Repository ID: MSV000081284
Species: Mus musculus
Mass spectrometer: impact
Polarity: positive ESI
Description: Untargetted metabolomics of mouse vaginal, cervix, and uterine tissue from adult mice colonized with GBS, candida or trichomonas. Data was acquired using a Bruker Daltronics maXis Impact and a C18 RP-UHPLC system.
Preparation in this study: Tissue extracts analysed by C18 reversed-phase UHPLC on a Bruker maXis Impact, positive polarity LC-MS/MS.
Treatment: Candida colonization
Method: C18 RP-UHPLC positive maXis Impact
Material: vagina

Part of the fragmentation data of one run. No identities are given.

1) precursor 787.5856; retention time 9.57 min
146.9783	7
184.0693	100
185.0728	6
600.4937	2
601.4996	4
603.5266	3
725.4867	4
766.1577	2
766.4922	2
784.5612	6

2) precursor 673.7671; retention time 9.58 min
158.9626	1
670.7546	1
671.0709	1
671.4125	2
671.4821	1
671.9299	1
672.1262	1
672.1931	1
673.7680	100

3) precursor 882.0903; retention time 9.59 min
146.9784	2
283.0128	4
782.5485	1
810.5743	1
812.5059	3
880.4998	1
882.0858	100

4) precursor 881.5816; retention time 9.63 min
146.9757	1
782.5532	3
793.4489	2
812.5040	3
881.5811	100

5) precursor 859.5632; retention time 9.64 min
146.9773	3
184.0658	2
207.9927	2
226.9405	1
233.1682	1
283.0064	1
675.5074	2
676.5165	1
723.4800	1
769.4523	1
799.5012	2
800.5095	1
851.6080	1
856.4733	1
856.5511	1
857.4619	1
857.5770	1
859.5624	100

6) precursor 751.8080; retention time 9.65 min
86.0937	2
146.9769	20
163.9977	2
164.9875	3
184.0689	3
361.2630	2
551.4929	8
552.4967	2
573.4692	9
694.5085	2
695.4338	3
697.4525	13
749.4958	5
751.8110	100

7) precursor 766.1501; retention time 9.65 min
86.0932	2
146.9763	9
184.0671	100
185.0706	28
186.0722	9
226.9459	15
341.2946	10
561.4952	2
577.5105	3
627.5148	39
628.5197	13
629.5275	3
707.4682	5
722.7867	3
741.7960	3
762.5709	11
763.5654	4
766.1496	46

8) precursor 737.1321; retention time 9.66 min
184.0662	100
185.0694	7
734.5422	6
735.5471	3
737.1314	26

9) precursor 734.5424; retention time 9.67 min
124.9946	2
184.0665	100
185.0690	6
734.5449	8

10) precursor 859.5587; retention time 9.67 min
146.9747	2
158.9617	1
207.9865	2
673.5024	1
675.5046	2
792.5701	1
799.4855	1
856.4525	1
859.5582	100

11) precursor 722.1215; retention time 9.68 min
158.9584	3
164.0015	2
184.0644	8
226.9470	7
490.7956	3
673.4327	5
673.7563	5
674.0811	3
719.4339	6
719.7656	3
720.4516	3
722.1213	100

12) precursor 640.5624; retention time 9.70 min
255.2215	31
256.2241	7
283.2520	100
284.2562	18
285.2560	2
311.2817	32
312.2863	10
638.8819	7
640.5634	37

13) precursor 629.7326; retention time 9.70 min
90.9723	2
226.9399	3
255.2224	2
283.2545	8
284.2542	2
311.2817	2
370.3234	2
417.2465	1
607.3713	2
626.5461	4
627.5616	2
627.8810	6
628.1300	5
629.7316	100

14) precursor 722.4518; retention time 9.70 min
158.9606	2
184.0687	2
226.9407	2
673.4194	1
673.7683	2
674.0833	1
719.4344	3
722.4528	100

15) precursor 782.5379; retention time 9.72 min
86.0927	11
146.9760	94
164.9852	7
184.0655	82
265.2427	3
577.4980	27
578.5008	14
579.5040	4
597.4587	3
599.4792	46
600.4848	18
601.4872	4
721.4490	3
723.4675	58
724.4721	29
725.4714	6
780.5247	7
782.5374	100

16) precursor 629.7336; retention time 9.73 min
90.9742	1
158.9574	2
226.9429	4
283.2510	8
284.2555	2
311.2736	1
370.3152	2
450.7905	1
626.5522	3
627.3643	1
627.5587	1
627.8842	2
628.1371	5
629.7330	100

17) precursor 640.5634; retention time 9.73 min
255.2225	31
256.2231	5
283.2521	100
284.2547	18
285.2580	2
311.2827	33
312.2867	7
403.2354	2
614.7248	4
615.0562	5
638.8962	3
640.5629	32

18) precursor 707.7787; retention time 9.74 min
184.0653	9
226.9462	1
475.2874	1
659.0849	2
659.3874	1
660.0955	1
707.7814	100

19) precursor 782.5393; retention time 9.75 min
86.0937	9
146.9759	100
164.9849	4
184.0659	95
185.0696	3
467.2373	5
577.4985	33
578.5041	13
597.4661	4
599.4798	52
600.4815	24
601.4850	3
721.4526	4
723.4666	60
724.4696	31
725.4747	7
780.5251	7
782.5383	92

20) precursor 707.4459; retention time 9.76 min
158.9564	1
184.0654	8
226.9419	4
227.9480	2
390.8391	2
430.8326	2
705.4255	2
707.4448	100

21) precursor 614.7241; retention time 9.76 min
216.9156	2
255.2219	7
256.2247	2
283.2528	8
284.2544	1
285.2576	1
611.4008	4
611.9014	3
612.3968	2
612.5273	3
612.8893	1
614.7240	100

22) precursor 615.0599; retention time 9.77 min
255.2248	5
283.2545	5
284.2524	1
380.2383	1
563.3564	1
595.6237	1
611.4128	1
611.9113	3
612.4047	1
612.5313	2
613.5432	1
615.0598	100

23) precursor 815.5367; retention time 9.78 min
184.0677	10
185.0700	2
207.9936	1
226.9437	1
233.1672	1
447.2800	2
505.3144	1
563.3508	1
627.5125	1
679.4413	1
757.5049	1
771.1525	1
782.5381	1
783.5515	1
811.5646	1
812.4806	2
813.5129	1
815.5355	100

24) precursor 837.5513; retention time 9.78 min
146.9758	2
184.0664	15
207.9924	3
226.9430	7
362.9185	4
430.8945	3
650.5082	3
651.5073	3
653.5232	1
774.4925	1
782.5408	2
814.8427	3
815.1839	3
815.5037	2
815.8608	1
833.5592	1
834.5685	3
837.5482	100

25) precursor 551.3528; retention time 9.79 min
129.9828	5
551.3547	100

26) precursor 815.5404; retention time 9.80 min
175.1288	1
184.0675	7
185.0718	1
447.2809	1
505.3219	1
563.3651	1
621.3987	1
627.5131	1
679.4408	1
782.5424	1
812.4979	2
812.5825	1
813.4960	1
815.5405	100

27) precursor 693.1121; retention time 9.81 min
226.9410	3
307.2560	1
309.2701	7
310.2753	2
311.2882	2
645.0923	1
675.6861	2
690.0776	1
690.4431	1
690.4785	1
690.9540	2
691.4543	2
693.1115	100

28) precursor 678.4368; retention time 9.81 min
89.0560	1
283.2563	2
629.7338	4
659.0898	3
659.4326	1
664.4099	2
675.4101	2
675.6749	3
675.9251	5
676.1628	2
678.4370	100

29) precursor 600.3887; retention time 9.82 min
158.9592	3
226.9428	2
597.3794	2
600.3890	100

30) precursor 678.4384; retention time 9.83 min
89.0593	1
309.2711	1
403.2428	1
526.8295	1
664.9233	1
675.4120	2
675.6740	2
675.8351	1
675.9260	3
676.1943	1
676.4211	1
676.6738	1
678.4369	100

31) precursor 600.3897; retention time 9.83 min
90.9751	1
158.9581	5
226.9436	3
240.9123	1
302.8548	1
352.8253	1
584.3797	1
597.3892	1
600.3904	100

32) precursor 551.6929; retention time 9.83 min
308.8973	7
551.6965	100

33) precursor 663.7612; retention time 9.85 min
158.9601	2
226.9441	5
252.8708	2
283.2546	9
309.2728	8
310.2722	1
615.0704	2
615.4109	2
644.7527	2
660.4026	1
661.4003	2
661.4699	1
663.7629	100

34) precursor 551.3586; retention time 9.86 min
240.9121	5
551.3583	100

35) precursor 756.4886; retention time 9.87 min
146.9775	4
184.0685	100
185.0714	3
756.4880	17

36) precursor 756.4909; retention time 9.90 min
146.9790	5
184.0685	100
185.0704	4
573.4698	2
697.4598	3
756.4854	19

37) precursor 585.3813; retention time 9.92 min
107.9645	2
158.9599	4
226.9477	6
243.9352	2
583.8586	2
585.3805	100

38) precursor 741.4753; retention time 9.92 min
120.9636	2
184.0661	6
226.9453	5
265.9564	5
577.4995	2
692.7805	3
693.1146	2
723.4528	2
741.4750	100

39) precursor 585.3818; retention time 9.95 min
90.9735	2
107.9646	2
158.9576	5
175.9488	1
226.9448	5
242.9198	2
243.9344	3
351.2174	2
583.8745	2
585.3809	100

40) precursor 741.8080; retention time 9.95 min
146.9787	1
158.9604	2
164.0046	3
184.0690	5
226.9463	2
265.9533	3
577.5057	2
599.4868	2
603.5205	4
692.7857	2
697.4545	1
741.8105	100

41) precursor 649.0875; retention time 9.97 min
90.9744	1
117.0887	1
158.9586	1
226.9459	2
242.9182	1
283.2552	1
297.2737	1
308.8971	1
311.2872	1
330.8822	1
389.2471	1
410.2477	1
439.2758	1
623.3759	1
631.6581	1
632.1385	1
646.4355	1
649.0860	100

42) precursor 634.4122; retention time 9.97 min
90.9753	4
158.9600	11
226.9458	31
283.2566	1
294.9329	2
322.8662	1
347.1977	1
362.9172	2
620.3841	1
621.1412	1
631.3978	5
631.6457	8
631.8998	10
632.1466	2
632.4048	2
634.4125	100

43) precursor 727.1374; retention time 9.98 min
184.0690	1
320.8575	2
388.8329	1
458.8318	1
685.4179	2
690.4298	1
723.4473	1
725.4663	1
727.1348	100

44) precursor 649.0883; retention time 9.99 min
90.9738	1
158.9573	1
226.9452	2
240.9120	1
283.2487	1
311.2889	1
330.8747	1
348.8909	1
389.2334	1
410.2508	1
449.2579	1
497.8097	1
563.3673	1
631.4050	1
631.6428	1
646.4090	1
647.4825	1
649.0864	100

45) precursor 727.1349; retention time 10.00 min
158.9584	1
320.8570	2
458.8222	2
498.8207	2
678.7700	1
682.7698	1
685.4214	1
695.4392	1
725.4516	2
725.5198	1
727.1348	100

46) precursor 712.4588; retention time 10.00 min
158.9604	2
226.9486	1
330.8766	2
398.8633	1
453.2782	1
458.8356	1
506.8413	1
663.7661	2
664.0911	1
692.7834	1
710.1015	1
710.4523	1
712.4598	100

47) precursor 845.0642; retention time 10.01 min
146.9795	1
175.1287	1
389.2465	1
447.2810	1
505.3145	1
548.7963	1
621.4038	1
723.4790	1
737.4910	1
782.5489	2
819.5232	3
819.8608	3
820.1957	2
820.8607	1
843.5547	1
845.0634	100

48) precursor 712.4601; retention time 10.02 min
177.1072	1
226.9446	1
330.8775	1
390.8419	1
398.8630	1
416.8810	1
430.8293	1
466.8526	2
663.7581	1
664.0914	1
679.1607	1
709.4320	1
712.4590	100

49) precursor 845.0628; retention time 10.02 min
117.0889	1
146.9774	1
186.1192	1
447.2829	1
505.3190	1
563.3613	1
599.4825	1
621.4083	1
679.4399	1
723.4723	1
782.5465	1
819.5159	1
819.8589	2
820.1918	1
820.5299	1
843.5552	2
845.0632	100

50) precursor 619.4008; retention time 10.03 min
204.9676	2
287.9366	2
289.9362	3
331.9427	3
351.9532	3
371.9583	2
393.9659	7
413.9659	4
415.9619	6
455.9773	4
457.9690	2
475.9789	7
477.9745	10
539.9909	33
540.9974	3
558.0006	13
616.5599	2
619.4023	100

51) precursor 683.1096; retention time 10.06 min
158.9603	3
430.8409	1
470.7929	1
634.0836	2
634.4124	3
634.7416	3
635.0697	2
663.4321	5
663.7562	4
664.1100	1
664.4377	2
668.4164	2
679.4309	2
679.6737	4
680.4195	2
681.4310	1
683.1097	100

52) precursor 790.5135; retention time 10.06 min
184.0679	100
185.0719	12
226.9463	8
603.5170	3
649.5091	2
741.4789	3
786.5698	2
787.5884	7
790.5095	50

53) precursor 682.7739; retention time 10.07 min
158.9603	3
226.9448	2
309.2691	2
446.2746	1
520.7720	1
634.0808	2
634.4011	2
634.7462	2
663.4242	2
663.7571	2
664.1075	1
668.1624	1
668.4149	1
679.1728	2
679.4389	5
679.6784	3
680.4367	2
682.7746	100

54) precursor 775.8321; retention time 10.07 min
146.9783	5
158.9613	3
184.0697	3
226.9439	5
243.9400	3
480.8178	2
597.4794	4
698.1162	3
721.4477	5
727.1345	3
727.4651	3
727.8142	3
756.1455	4
756.4918	4
772.4854	4
775.8310	100

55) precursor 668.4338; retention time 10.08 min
90.9723	5
158.9606	9
226.9446	30
264.2626	10
282.2725	4
283.2557	23
284.2563	7
309.2678	18
310.2754	5
352.8272	4
619.7328	5
620.0617	5
648.7474	10
649.0915	18
649.4183	5
665.4059	5
666.5782	10
668.4282	100

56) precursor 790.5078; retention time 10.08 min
86.0930	3
124.9974	2
164.0026	2
184.0680	100
185.0706	11
186.0695	3
226.9460	5
603.5211	3
649.4962	2
786.5840	3
787.5850	6
788.5953	3
790.5084	54

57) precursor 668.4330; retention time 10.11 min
158.9585	3
226.9464	10
264.2613	5
283.2588	6
309.2703	7
310.2711	2
311.2788	2
620.0718	3
648.7460	4
649.0888	4
649.4258	2
665.7453	2
666.5872	5
668.4339	100

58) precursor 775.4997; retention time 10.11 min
158.9574	2
184.0711	5
226.9447	5
362.9229	3
498.8210	6
548.7886	3
726.8031	4
775.4958	100

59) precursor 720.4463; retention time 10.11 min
158.9604	10
216.9117	6
226.9449	27
330.8804	7
490.8055	11
540.7793	5
577.5049	21
578.5132	13
579.5157	5
668.4268	7
697.4470	75
697.6974	6
697.7828	100
698.1167	68
698.4494	19
698.7822	22
699.1387	6
717.4554	10

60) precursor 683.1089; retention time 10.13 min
90.9732	1
133.0827	1
158.9574	1
311.2882	1
384.8011	1
439.2642	1
634.4186	1
667.9246	1
668.4217	1
679.4400	1
680.4443	1
683.1079	100
